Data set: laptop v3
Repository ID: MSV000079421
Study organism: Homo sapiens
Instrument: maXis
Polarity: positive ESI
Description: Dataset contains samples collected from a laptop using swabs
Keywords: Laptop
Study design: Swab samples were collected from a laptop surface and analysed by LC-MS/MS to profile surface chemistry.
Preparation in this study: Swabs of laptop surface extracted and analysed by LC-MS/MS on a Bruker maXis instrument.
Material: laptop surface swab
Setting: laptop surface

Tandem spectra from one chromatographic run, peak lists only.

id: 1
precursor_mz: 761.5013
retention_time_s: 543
MZ: [226.953, 265.964, 266.165, 270.979, 337.903, 343.984, 447.914, 650.416, 717.151, 726.521, 727.022, 727.507, 728.005, 728.508, 729.018, 729.526, 739.498, 740.488, 757.573, 758.499, 758.580, 759.561]
height: [304, 121, 115, 129, 115, 117, 133, 123, 223, 158, 265, 1000, 692, 356, 254, 183, 160, 127, 121, 198, 254, 521]

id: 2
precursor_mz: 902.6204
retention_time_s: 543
MZ: [193.150, 226.951, 265.962, 362.929, 363.943, 365.134, 430.913, 498.895, 498.923, 559.522, 589.508, 634.866, 699.539, 702.869, 805.141, 858.827, 897.542, 899.627, 899.650, 899.673, 900.709, 902.619]
height: [93, 225, 82, 281, 84, 99, 265, 168, 109, 165, 71, 89, 76, 80, 93, 93, 76, 118, 130, 150, 168, 1000]

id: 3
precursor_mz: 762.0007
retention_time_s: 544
MZ: [226.950, 239.143, 691.097, 691.501, 720.799, 721.135, 721.466, 726.508, 727.504, 728.009, 728.504, 728.786, 729.005, 732.646, 735.456, 739.152, 740.811, 748.464, 749.792, 758.591, 759.040, 759.575]
height: [260, 123, 145, 125, 114, 110, 112, 123, 944, 1000, 343, 114, 133, 139, 119, 114, 106, 104, 137, 249, 141, 187]

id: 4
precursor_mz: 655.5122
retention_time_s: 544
MZ: [98.870, 122.980, 162.945, 226.946, 245.205, 285.102, 314.987, 319.194, 359.233, 371.206, 385.233, 403.226, 403.277, 404.288, 406.953, 588.378, 629.122, 652.775, 653.466, 653.499, 653.543, 655.504]
height: [132, 195, 140, 206, 135, 149, 140, 138, 215, 132, 143, 163, 269, 140, 149, 132, 178, 155, 181, 143, 140, 1000]

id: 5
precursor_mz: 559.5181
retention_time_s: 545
MZ: [158.965, 162.940, 180.116, 217.004, 217.072, 226.953, 233.114, 237.011, 262.154, 283.285, 288.186, 291.973, 294.141, 341.198, 360.290, 360.365, 401.391, 502.420, 506.847, 556.346, 557.402, 559.517]
height: [70, 65, 65, 79, 79, 79, 77, 94, 65, 80, 65, 66, 66, 66, 73, 75, 84, 68, 86, 87, 73, 1000]

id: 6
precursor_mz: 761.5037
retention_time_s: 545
MZ: [226.952, 255.115, 362.941, 469.926, 533.288, 709.208, 720.824, 727.505, 727.594, 728.008, 728.509, 729.009, 729.496, 730.030, 733.413, 741.485, 742.693, 757.554, 758.576, 759.237, 759.538, 759.569]
height: [113, 83, 111, 104, 88, 97, 88, 678, 91, 1000, 487, 375, 157, 137, 85, 100, 91, 152, 111, 96, 146, 199]

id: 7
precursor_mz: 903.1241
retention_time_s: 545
MZ: [158.959, 226.950, 265.962, 362.927, 430.915, 449.369, 469.909, 489.027, 498.899, 559.518, 702.857, 702.886, 872.616, 873.104, 873.166, 875.100, 899.650, 899.698, 900.649, 900.689, 901.050, 903.126]
height: [120, 357, 105, 224, 266, 93, 105, 108, 191, 253, 121, 120, 126, 137, 118, 111, 165, 121, 94, 159, 113, 1000]

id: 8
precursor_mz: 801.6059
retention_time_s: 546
MZ: [158.966, 226.949, 265.962, 284.988, 430.903, 473.333, 487.819, 514.322, 543.363, 545.363, 547.357, 660.455, 660.501, 686.500, 732.965, 769.533, 788.505, 789.527, 799.549, 799.631, 799.731, 801.604]
height: [94, 209, 98, 70, 88, 65, 74, 73, 128, 127, 74, 73, 73, 67, 70, 67, 70, 81, 93, 163, 75, 1000]

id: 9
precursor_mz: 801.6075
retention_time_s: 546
MZ: [158.964, 226.950, 267.152, 391.233, 545.355, 631.460, 660.465, 706.125, 731.556, 764.254, 780.222, 780.529, 780.580, 798.586, 799.504, 799.538, 799.592, 799.629, 799.667, 799.729, 799.869, 801.604]
height: [227, 164, 171, 139, 160, 110, 131, 118, 118, 120, 110, 112, 120, 118, 114, 177, 173, 213, 190, 179, 112, 1000]

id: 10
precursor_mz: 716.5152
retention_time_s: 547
MZ: [173.152, 185.134, 226.951, 231.192, 231.218, 265.974, 311.929, 347.286, 359.272, 388.281, 397.276, 401.229, 425.134, 437.961, 487.323, 513.395, 682.682, 683.378, 713.537, 713.957, 714.540, 714.630]
height: [188, 196, 952, 288, 203, 299, 310, 306, 225, 247, 232, 184, 207, 192, 184, 240, 284, 225, 631, 281, 1000, 295]

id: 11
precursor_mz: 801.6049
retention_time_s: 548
MZ: [218.081, 226.950, 265.958, 292.139, 362.929, 430.910, 470.029, 599.467, 752.987, 756.188, 780.182, 780.522, 781.186, 781.485, 785.348, 797.637, 798.499, 798.539, 798.587, 798.854, 799.587, 801.602]
height: [80, 334, 105, 72, 164, 98, 73, 102, 77, 75, 118, 102, 105, 81, 76, 101, 93, 83, 101, 153, 96, 1000]

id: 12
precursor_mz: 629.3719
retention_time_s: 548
MZ: [125.102, 158.973, 226.948, 317.172, 318.168, 347.217, 348.216, 430.897, 559.387, 604.126, 605.314, 609.398, 609.777, 610.073, 612.907, 613.172, 613.409, 626.410, 627.177, 627.257, 627.457, 629.371]
height: [333, 492, 554, 1000, 487, 810, 282, 323, 313, 318, 308, 661, 292, 415, 287, 297, 303, 323, 292, 374, 498, 482]

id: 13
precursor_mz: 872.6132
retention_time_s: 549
MZ: [158.960, 188.842, 226.952, 265.961, 330.701, 362.923, 401.937, 430.917, 469.943, 560.514, 566.886, 667.573, 716.956, 806.170, 810.608, 813.861, 827.585, 831.227, 846.920, 859.540, 869.631, 872.616]
height: [132, 95, 356, 175, 95, 117, 112, 115, 200, 100, 95, 99, 105, 107, 125, 119, 107, 120, 112, 105, 267, 1000]

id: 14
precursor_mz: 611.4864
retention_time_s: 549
MZ: [97.065, 103.899, 129.986, 239.091, 243.098, 256.234, 257.142, 267.157, 269.119, 358.367, 388.253, 420.232, 439.272, 448.299, 538.379, 589.393, 609.410, 609.512, 609.624, 609.742, 609.789, 611.486]
height: [143, 159, 168, 134, 125, 131, 134, 140, 137, 146, 140, 183, 152, 140, 165, 143, 149, 567, 134, 378, 159, 1000]

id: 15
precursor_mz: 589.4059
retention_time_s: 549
MZ: [134.106, 158.969, 249.146, 260.129, 275.158, 283.061, 303.186, 305.149, 305.215, 310.206, 319.188, 321.152, 333.204, 378.898, 401.940, 431.215, 556.820, 574.541, 575.967, 586.490, 587.465, 589.401]
height: [127, 119, 124, 138, 155, 130, 152, 138, 135, 116, 133, 138, 149, 141, 122, 130, 119, 119, 127, 119, 265, 1000]

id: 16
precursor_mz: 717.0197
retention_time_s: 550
MZ: [107.028, 185.134, 226.948, 257.031, 272.194, 289.247, 291.188, 328.722, 397.280, 403.248, 591.457, 633.382, 676.103, 678.002, 688.486, 691.113, 713.519, 713.552, 714.523, 714.948, 715.020, 717.029]
height: [362, 717, 486, 305, 328, 311, 294, 345, 401, 339, 305, 305, 311, 300, 300, 356, 300, 638, 1000, 362, 848, 480]

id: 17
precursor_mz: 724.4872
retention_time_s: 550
MZ: [124.092, 158.961, 218.113, 226.949, 265.963, 362.937, 397.276, 401.948, 471.283, 677.479, 685.440, 697.753, 706.146, 706.700, 707.086, 721.572, 721.800, 722.107, 722.166, 722.463, 722.578, 724.490]
height: [337, 320, 303, 483, 668, 331, 404, 309, 472, 309, 736, 337, 404, 331, 303, 1000, 309, 315, 421, 517, 562, 702]

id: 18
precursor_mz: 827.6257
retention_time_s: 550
MZ: [253.178, 265.961, 343.003, 401.962, 413.197, 430.915, 553.030, 695.345, 742.449, 753.489, 774.485, 786.518, 792.529, 809.866, 810.217, 815.267, 824.299, 824.683, 825.567, 825.615, 825.665, 827.625]
height: [126, 269, 128, 126, 124, 148, 150, 221, 128, 137, 143, 121, 128, 121, 130, 126, 132, 170, 276, 241, 205, 1000]

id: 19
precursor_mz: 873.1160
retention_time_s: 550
MZ: [226.953, 265.967, 266.973, 362.928, 385.289, 391.213, 430.916, 469.921, 559.508, 605.890, 732.594, 757.162, 839.556, 845.015, 848.869, 869.643, 870.572, 870.649, 870.786, 870.911, 871.579, 873.112]
height: [318, 394, 95, 185, 98, 113, 208, 126, 126, 95, 100, 95, 95, 120, 108, 211, 158, 170, 98, 107, 203, 1000]

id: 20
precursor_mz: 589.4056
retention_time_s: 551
MZ: [129.995, 158.962, 226.956, 236.001, 247.096, 249.936, 250.156, 265.960, 265.990, 275.161, 319.152, 365.139, 385.172, 408.019, 422.281, 462.763, 518.360, 553.372, 586.355, 587.549, 587.791, 589.402]
height: [99, 111, 101, 111, 101, 104, 101, 151, 113, 106, 129, 139, 118, 101, 111, 106, 125, 99, 108, 212, 96, 1000]

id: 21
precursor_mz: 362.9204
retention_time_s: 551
MZ: [66.991, 91.982, 131.086, 158.963, 163.092, 206.144, 226.948, 240.270, 243.089, 245.866, 296.147, 297.119, 302.937, 304.236, 309.311, 317.208, 342.315, 344.224, 346.200, 360.241, 361.196, 361.236]
height: [105, 165, 161, 1000, 109, 137, 116, 161, 123, 126, 140, 116, 98, 168, 119, 84, 74, 133, 91, 102, 161, 246]

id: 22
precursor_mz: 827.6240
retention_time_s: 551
MZ: [78.965, 226.953, 227.954, 265.972, 362.920, 420.874, 430.920, 468.810, 518.359, 559.369, 623.507, 646.775, 790.763, 792.538, 793.539, 800.011, 804.178, 808.272, 825.060, 825.541, 825.605, 825.629]
height: [468, 872, 734, 771, 523, 716, 743, 505, 495, 697, 477, 468, 606, 716, 688, 633, 596, 587, 495, 615, 596, 1000]

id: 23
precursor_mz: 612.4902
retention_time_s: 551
MZ: [158.973, 226.952, 265.960, 267.149, 304.977, 319.199, 327.195, 329.207, 330.217, 495.000, 589.410, 589.751, 590.411, 598.387, 608.680, 609.318, 609.418, 609.748, 610.083, 610.414, 610.752, 612.485]
height: [139, 179, 146, 186, 151, 134, 139, 418, 151, 166, 194, 257, 171, 154, 131, 161, 1000, 486, 554, 300, 139, 249]

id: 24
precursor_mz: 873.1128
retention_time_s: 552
MZ: [129.984, 226.956, 227.951, 265.966, 362.923, 430.913, 469.923, 498.892, 609.413, 660.409, 666.452, 773.842, 805.525, 831.896, 834.796, 846.918, 850.201, 853.899, 869.629, 870.648, 871.560, 873.111]
height: [96, 355, 81, 134, 184, 154, 76, 164, 73, 68, 76, 69, 67, 71, 65, 89, 83, 72, 123, 137, 116, 1000]

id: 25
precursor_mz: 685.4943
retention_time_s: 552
MZ: [118.975, 158.969, 196.052, 211.133, 226.943, 265.964, 320.101, 391.250, 401.228, 402.232, 403.246, 447.916, 476.305, 613.506, 618.061, 649.401, 657.025, 662.316, 668.410, 682.472, 683.979, 685.504]
height: [96, 138, 103, 103, 88, 102, 86, 96, 1000, 172, 133, 84, 88, 89, 103, 84, 102, 91, 89, 174, 102, 263]

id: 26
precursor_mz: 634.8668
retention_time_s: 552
MZ: [92.898, 132.821, 158.963, 222.087, 226.951, 294.945, 295.240, 329.216, 362.887, 362.925, 430.918, 438.130, 479.370, 481.113, 571.056, 609.403, 610.077, 613.428, 616.653, 631.468, 632.454, 632.758]
height: [83, 68, 266, 69, 1000, 68, 69, 72, 72, 146, 160, 79, 69, 71, 69, 87, 72, 80, 72, 87, 101, 97]

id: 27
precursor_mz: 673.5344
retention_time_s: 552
MZ: [63.944, 129.988, 158.963, 226.951, 265.961, 266.964, 361.238, 362.241, 363.239, 401.945, 469.935, 532.842, 628.110, 669.531, 670.520, 671.412, 671.475, 671.527, 671.601, 671.689, 671.792, 673.527]
height: [161, 229, 237, 455, 417, 161, 858, 343, 210, 414, 169, 144, 161, 229, 360, 155, 281, 311, 153, 169, 248, 1000]

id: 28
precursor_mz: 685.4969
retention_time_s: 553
MZ: [197.972, 226.950, 254.058, 333.977, 361.236, 362.925, 385.162, 401.230, 402.226, 431.286, 527.004, 534.343, 620.504, 630.486, 656.799, 671.692, 671.935, 682.029, 682.488, 682.938, 683.526, 685.496]
height: [185, 920, 169, 169, 306, 210, 169, 809, 220, 220, 182, 185, 239, 169, 178, 169, 226, 207, 252, 191, 274, 1000]

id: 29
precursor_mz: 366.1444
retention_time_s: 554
MZ: [52.904, 85.032, 158.956, 160.204, 187.134, 190.901, 209.083, 236.141, 242.023, 243.105, 259.119, 259.151, 269.819, 271.085, 284.236, 301.211, 315.276, 317.211, 328.206, 361.925, 364.217, 366.141]
height: [247, 211, 268, 147, 174, 242, 242, 174, 216, 163, 158, 205, 147, 142, 237, 132, 189, 147, 295, 142, 263, 1000]

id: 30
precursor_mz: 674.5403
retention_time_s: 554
MZ: [197.968, 221.978, 226.949, 265.962, 306.222, 337.111, 340.264, 360.247, 361.234, 362.925, 365.129, 391.239, 401.933, 469.927, 607.937, 628.106, 657.594, 660.438, 671.509, 672.481, 672.789, 674.535]
height: [251, 192, 349, 844, 189, 290, 179, 176, 1000, 352, 306, 244, 222, 235, 182, 205, 182, 257, 368, 352, 339, 639]

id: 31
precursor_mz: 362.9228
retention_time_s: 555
MZ: [105.028, 136.007, 145.111, 158.965, 158.991, 159.970, 176.789, 179.113, 214.230, 226.947, 227.959, 248.826, 252.115, 259.093, 266.741, 268.283, 295.239, 337.219, 360.186, 361.229, 361.254, 361.297]
height: [312, 264, 389, 1000, 319, 250, 410, 333, 292, 604, 333, 299, 257, 271, 250, 340, 257, 333, 264, 542, 285, 292]

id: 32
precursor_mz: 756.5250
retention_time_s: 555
MZ: [154.831, 158.960, 226.955, 265.962, 366.136, 380.734, 470.295, 621.455, 703.888, 719.441, 719.496, 728.011, 736.157, 738.479, 753.533, 753.591, 754.026, 754.130, 754.499, 754.839, 754.849, 756.529]
height: [102, 204, 430, 208, 143, 106, 139, 104, 119, 106, 111, 124, 167, 109, 171, 117, 156, 109, 197, 122, 104, 1000]

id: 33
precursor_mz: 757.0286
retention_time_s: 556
MZ: [158.963, 226.953, 365.124, 401.929, 430.909, 470.934, 471.322, 712.419, 714.151, 727.499, 728.013, 739.504, 742.962, 745.973, 753.493, 753.562, 753.935, 754.051, 754.511, 754.827, 755.520, 757.027]
height: [120, 216, 84, 89, 141, 95, 117, 99, 80, 98, 78, 89, 84, 78, 82, 168, 78, 82, 118, 107, 295, 1000]

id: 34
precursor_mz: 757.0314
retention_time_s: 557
MZ: [97.127, 226.949, 365.133, 430.909, 431.281, 719.973, 727.514, 737.490, 740.007, 740.862, 741.247, 747.649, 753.535, 753.600, 753.853, 754.032, 754.149, 754.491, 754.820, 755.225, 755.374, 757.032]
height: [42, 84, 43, 60, 57, 50, 50, 43, 48, 45, 80, 44, 48, 56, 51, 45, 76, 88, 67, 49, 48, 1000]

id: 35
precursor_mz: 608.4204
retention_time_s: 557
MZ: [105.133, 129.987, 130.994, 158.971, 197.972, 245.224, 261.224, 265.964, 266.999, 308.126, 347.255, 361.189, 381.182, 577.352, 589.383, 589.421, 589.743, 590.088, 601.080, 606.484, 606.526, 608.418]
height: [81, 232, 92, 124, 88, 83, 94, 342, 102, 92, 81, 86, 94, 79, 120, 83, 169, 98, 94, 128, 108, 1000]

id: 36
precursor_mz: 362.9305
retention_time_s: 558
MZ: [134.048, 156.950, 156.987, 158.965, 163.873, 176.066, 191.106, 226.952, 227.025, 230.082, 243.097, 261.141, 274.166, 275.168, 301.143, 316.058, 333.193, 335.987, 340.195, 361.181, 361.233, 361.275]
height: [212, 250, 282, 1000, 282, 250, 289, 711, 205, 289, 429, 282, 397, 244, 289, 314, 237, 276, 314, 244, 583, 385]

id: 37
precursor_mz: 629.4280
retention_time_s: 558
MZ: [222.986, 226.957, 261.186, 315.182, 317.174, 347.227, 357.284, 377.170, 558.510, 584.176, 589.388, 594.453, 606.034, 609.435, 610.078, 626.400, 626.450, 626.504, 626.594, 626.757, 627.630, 629.429]
height: [172, 256, 156, 156, 938, 166, 169, 162, 153, 188, 156, 159, 159, 185, 162, 195, 188, 224, 208, 221, 204, 1000]

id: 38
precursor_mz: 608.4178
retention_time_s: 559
MZ: [92.990, 109.101, 132.991, 158.966, 184.886, 226.949, 265.960, 267.158, 311.942, 313.289, 338.107, 365.130, 366.144, 398.288, 504.440, 559.318, 588.012, 589.681, 590.058, 605.417, 606.561, 608.419]
height: [177, 204, 228, 173, 145, 170, 232, 156, 152, 145, 152, 211, 156, 145, 156, 163, 159, 232, 149, 183, 173, 1000]

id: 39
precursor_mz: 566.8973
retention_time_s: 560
MZ: [129.979, 143.132, 156.994, 158.964, 198.014, 207.872, 221.968, 226.951, 228.946, 256.960, 275.187, 283.161, 294.940, 329.246, 362.923, 362.965, 363.925, 364.916, 365.129, 463.246, 564.392, 565.221]
height: [66, 61, 79, 445, 77, 63, 75, 1000, 61, 68, 73, 85, 82, 68, 201, 86, 67, 81, 61, 61, 64, 67]

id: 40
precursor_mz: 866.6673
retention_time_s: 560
MZ: [90.979, 149.020, 158.967, 193.120, 226.954, 430.919, 461.339, 582.418, 611.386, 613.406, 615.410, 770.836, 805.605, 807.508, 831.103, 847.143, 847.210, 847.901, 849.071, 863.601, 863.644, 866.665]
height: [89, 85, 159, 110, 143, 127, 89, 115, 133, 138, 106, 117, 87, 103, 104, 104, 89, 108, 90, 133, 120, 1000]

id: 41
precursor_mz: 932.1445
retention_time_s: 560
MZ: [151.113, 226.955, 265.961, 316.238, 334.385, 362.931, 425.449, 430.906, 792.599, 863.631, 866.668, 867.672, 891.601, 900.148, 906.633, 909.275, 920.638, 929.140, 929.653, 929.694, 930.593, 932.149]
height: [125, 160, 158, 147, 131, 129, 116, 168, 155, 127, 221, 232, 149, 118, 131, 140, 127, 142, 228, 298, 155, 1000]

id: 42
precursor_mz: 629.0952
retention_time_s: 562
MZ: [159.087, 174.011, 226.951, 297.963, 317.173, 347.220, 365.130, 381.259, 472.412, 612.543, 625.366, 625.504, 626.366, 626.517, 626.758, 626.913, 627.106, 627.399, 627.485, 627.519, 627.558, 629.093]
height: [49, 47, 51, 49, 134, 122, 65, 51, 48, 50, 60, 72, 66, 84, 48, 48, 69, 48, 72, 102, 119, 1000]

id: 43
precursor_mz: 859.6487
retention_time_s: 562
MZ: [158.964, 226.951, 265.963, 362.934, 364.336, 380.065, 419.727, 470.267, 545.354, 565.043, 696.451, 757.025, 777.987, 791.621, 792.598, 793.594, 826.899, 836.556, 857.600, 857.658, 857.731, 859.642]
height: [109, 190, 229, 188, 110, 107, 118, 114, 122, 110, 110, 155, 120, 130, 961, 364, 114, 110, 109, 126, 141, 1000]

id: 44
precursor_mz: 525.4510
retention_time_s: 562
MZ: [113.028, 121.064, 129.992, 158.967, 177.017, 184.981, 217.078, 226.951, 245.143, 251.249, 252.881, 259.091, 263.188, 265.260, 319.138, 321.134, 420.987, 450.686, 522.593, 523.436, 523.520, 525.450]
height: [92, 112, 137, 151, 120, 103, 115, 112, 87, 134, 87, 95, 131, 106, 98, 148, 81, 92, 98, 224, 92, 1000]

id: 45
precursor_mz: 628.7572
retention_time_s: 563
MZ: [195.087, 226.953, 237.829, 317.177, 319.189, 319.236, 326.156, 329.238, 347.230, 365.135, 375.253, 452.359, 487.349, 525.341, 568.807, 598.450, 600.626, 625.420, 625.500, 626.502, 627.102, 628.757]
height: [85, 176, 77, 106, 142, 80, 93, 96, 118, 118, 83, 78, 94, 83, 78, 83, 106, 96, 310, 477, 141, 1000]

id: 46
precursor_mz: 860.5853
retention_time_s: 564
MZ: [158.962, 217.180, 226.954, 227.953, 240.097, 249.939, 265.111, 275.088, 323.140, 362.931, 630.544, 792.595, 793.600, 794.600, 830.608, 831.089, 842.236, 842.912, 857.669, 858.271, 858.600, 858.674]
height: [191, 88, 148, 90, 86, 86, 90, 93, 91, 86, 98, 1000, 726, 245, 160, 117, 97, 103, 291, 88, 122, 217]

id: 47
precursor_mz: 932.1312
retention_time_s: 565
MZ: [223.116, 226.948, 227.957, 265.151, 265.958, 430.917, 587.601, 588.554, 636.893, 755.466, 792.602, 793.565, 793.619, 794.610, 866.676, 910.262, 928.161, 928.674, 929.151, 929.672, 930.167, 932.139]
height: [225, 396, 326, 197, 351, 544, 228, 200, 197, 197, 249, 253, 242, 197, 386, 249, 218, 197, 369, 361, 210, 1000]

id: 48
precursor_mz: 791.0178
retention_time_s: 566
MZ: [192.137, 226.952, 265.961, 362.920, 430.908, 728.266, 756.527, 757.030, 757.527, 758.035, 758.536, 759.046, 768.017, 769.500, 773.189, 777.281, 787.593, 787.871, 788.064, 788.208, 788.550, 788.764]
height: [77, 94, 81, 121, 73, 94, 1000, 664, 481, 180, 124, 85, 80, 121, 70, 79, 74, 70, 86, 171, 99, 88]

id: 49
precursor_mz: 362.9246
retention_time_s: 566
MZ: [90.978, 134.099, 141.952, 156.984, 158.964, 159.966, 162.060, 164.063, 191.067, 216.018, 226.952, 227.945, 252.109, 253.114, 288.240, 293.203, 298.247, 319.191, 319.215, 328.217, 353.340, 360.366]
height: [490, 171, 181, 214, 1000, 200, 176, 233, 171, 167, 853, 190, 157, 200, 209, 186, 157, 162, 176, 162, 238, 186]

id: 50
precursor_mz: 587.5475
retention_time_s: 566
MZ: [140.014, 174.943, 211.142, 227.123, 251.217, 275.159, 277.206, 287.993, 300.904, 301.170, 305.204, 309.380, 327.223, 340.980, 427.292, 430.917, 487.330, 502.343, 521.446, 584.478, 585.451, 587.549]
height: [212, 175, 245, 184, 212, 208, 193, 255, 241, 193, 292, 222, 203, 222, 165, 231, 189, 165, 170, 283, 189, 1000]

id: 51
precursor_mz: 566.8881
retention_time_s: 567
MZ: [90.978, 100.056, 109.066, 158.967, 160.878, 197.973, 204.176, 226.953, 227.957, 230.991, 274.173, 282.279, 283.279, 307.147, 310.311, 412.329, 471.212, 479.241, 499.380, 500.385, 553.373, 563.428]
height: [92, 125, 111, 133, 103, 157, 98, 1000, 95, 95, 100, 117, 111, 108, 157, 125, 152, 95, 209, 87, 100, 89]

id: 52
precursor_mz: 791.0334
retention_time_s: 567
MZ: [59.907, 294.942, 447.913, 469.921, 488.224, 700.946, 724.784, 753.714, 754.823, 756.532, 756.721, 757.028, 757.533, 758.037, 758.724, 765.822, 787.579, 787.605, 787.803, 788.196, 788.550, 789.109]
height: [82, 82, 115, 93, 92, 82, 86, 81, 81, 1000, 92, 575, 274, 266, 84, 89, 96, 140, 84, 82, 101, 135]

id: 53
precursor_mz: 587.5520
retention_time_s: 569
MZ: [120.968, 135.002, 158.966, 181.954, 184.889, 201.912, 226.953, 246.078, 273.169, 274.258, 279.157, 294.943, 310.322, 311.223, 315.892, 321.787, 333.201, 445.298, 571.913, 584.417, 585.942, 587.552]
height: [134, 134, 105, 176, 102, 102, 159, 114, 105, 111, 136, 105, 97, 111, 128, 116, 114, 116, 105, 102, 116, 1000]

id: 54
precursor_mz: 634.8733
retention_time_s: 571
MZ: [90.976, 123.936, 141.874, 149.047, 153.048, 158.963, 197.975, 226.951, 226.986, 227.954, 248.909, 291.150, 311.289, 317.222, 336.935, 362.922, 365.133, 365.179, 367.195, 430.917, 534.454, 567.877]
height: [87, 117, 117, 117, 105, 444, 103, 1000, 103, 91, 85, 97, 137, 89, 85, 337, 95, 87, 85, 105, 121, 87]

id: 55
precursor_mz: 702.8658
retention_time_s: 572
MZ: [73.018, 94.013, 129.986, 158.963, 164.931, 191.064, 203.912, 226.952, 228.955, 294.938, 362.926, 365.134, 378.283, 417.196, 430.914, 450.284, 476.292, 549.313, 577.862, 663.161, 680.764, 681.112]
height: [79, 66, 70, 360, 69, 85, 72, 1000, 67, 85, 219, 103, 77, 83, 159, 77, 83, 69, 95, 82, 75, 92]

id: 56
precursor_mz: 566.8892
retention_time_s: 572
MZ: [90.978, 90.995, 138.042, 149.018, 158.965, 160.185, 179.135, 181.051, 215.017, 226.776, 226.952, 227.953, 228.871, 282.279, 294.932, 309.338, 310.313, 317.077, 355.238, 362.936, 454.052, 461.993]
height: [122, 97, 89, 93, 719, 108, 111, 89, 106, 106, 1000, 210, 91, 117, 106, 108, 117, 100, 108, 219, 100, 91]

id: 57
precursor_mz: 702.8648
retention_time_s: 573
MZ: [90.975, 91.981, 158.964, 161.975, 197.979, 226.952, 266.756, 271.902, 294.940, 295.176, 296.078, 320.967, 362.925, 364.921, 365.142, 366.917, 409.258, 430.911, 633.369, 635.327, 677.444, 700.493]
height: [192, 76, 831, 70, 103, 1000, 76, 70, 121, 81, 108, 69, 81, 72, 175, 70, 99, 126, 85, 76, 79, 72]

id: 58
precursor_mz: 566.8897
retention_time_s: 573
MZ: [52.025, 90.977, 108.137, 111.913, 148.110, 158.964, 159.965, 162.033, 177.974, 226.952, 227.970, 228.974, 231.103, 281.328, 293.910, 301.216, 321.926, 327.372, 430.898, 497.308, 549.539, 563.414]
height: [92, 92, 81, 85, 81, 478, 96, 92, 85, 1000, 103, 78, 72, 72, 76, 70, 85, 72, 79, 76, 70, 90]

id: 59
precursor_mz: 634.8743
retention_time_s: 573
MZ: [90.974, 120.964, 137.175, 158.965, 159.966, 226.950, 227.961, 229.079, 230.928, 265.967, 294.944, 319.199, 337.170, 357.172, 362.925, 365.134, 430.913, 440.954, 537.268, 566.879, 600.949, 623.091]
height: [122, 84, 69, 709, 69, 1000, 122, 64, 67, 64, 130, 66, 90, 73, 76, 70, 101, 66, 72, 82, 64, 67]

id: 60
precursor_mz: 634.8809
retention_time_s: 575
MZ: [57.076, 81.916, 108.885, 148.003, 158.963, 164.914, 225.142, 226.829, 226.952, 227.958, 265.958, 283.262, 294.946, 301.217, 337.108, 362.931, 362.980, 366.139, 405.222, 440.199, 589.733, 621.158]
height: [65, 62, 65, 79, 920, 67, 81, 78, 1000, 96, 72, 64, 105, 78, 81, 264, 70, 77, 81, 77, 109, 67]

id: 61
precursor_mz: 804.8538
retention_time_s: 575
MZ: [158.967, 205.118, 226.952, 242.152, 265.959, 294.934, 326.945, 362.928, 430.917, 431.921, 498.900, 566.893, 634.878, 674.917, 702.878, 784.866, 793.082, 801.181, 801.572, 802.084, 802.593, 803.189]
height: [166, 106, 1000, 89, 288, 161, 106, 283, 326, 99, 103, 347, 96, 105, 253, 91, 99, 101, 216, 124, 101, 98]

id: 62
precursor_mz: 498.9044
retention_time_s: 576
MZ: [90.976, 105.971, 145.945, 158.965, 159.000, 159.974, 160.969, 162.937, 202.928, 215.082, 224.936, 226.954, 227.946, 228.962, 271.896, 289.911, 291.190, 366.893, 367.792, 387.448, 410.140, 432.130]
height: [101, 84, 94, 840, 69, 140, 79, 121, 101, 79, 108, 1000, 108, 76, 91, 101, 89, 79, 101, 79, 76, 106]

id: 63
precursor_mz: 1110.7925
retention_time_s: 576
MZ: [158.964, 226.952, 296.736, 362.923, 362.991, 430.912, 431.918, 498.902, 566.887, 566.966, 634.883, 635.888, 702.875, 703.872, 770.854, 838.838, 839.842, 906.834, 974.821, 1042.200, 1042.790, 1107.459]
height: [231, 896, 123, 438, 119, 1000, 142, 315, 916, 206, 510, 137, 294, 177, 292, 577, 237, 200, 269, 127, 223, 115]
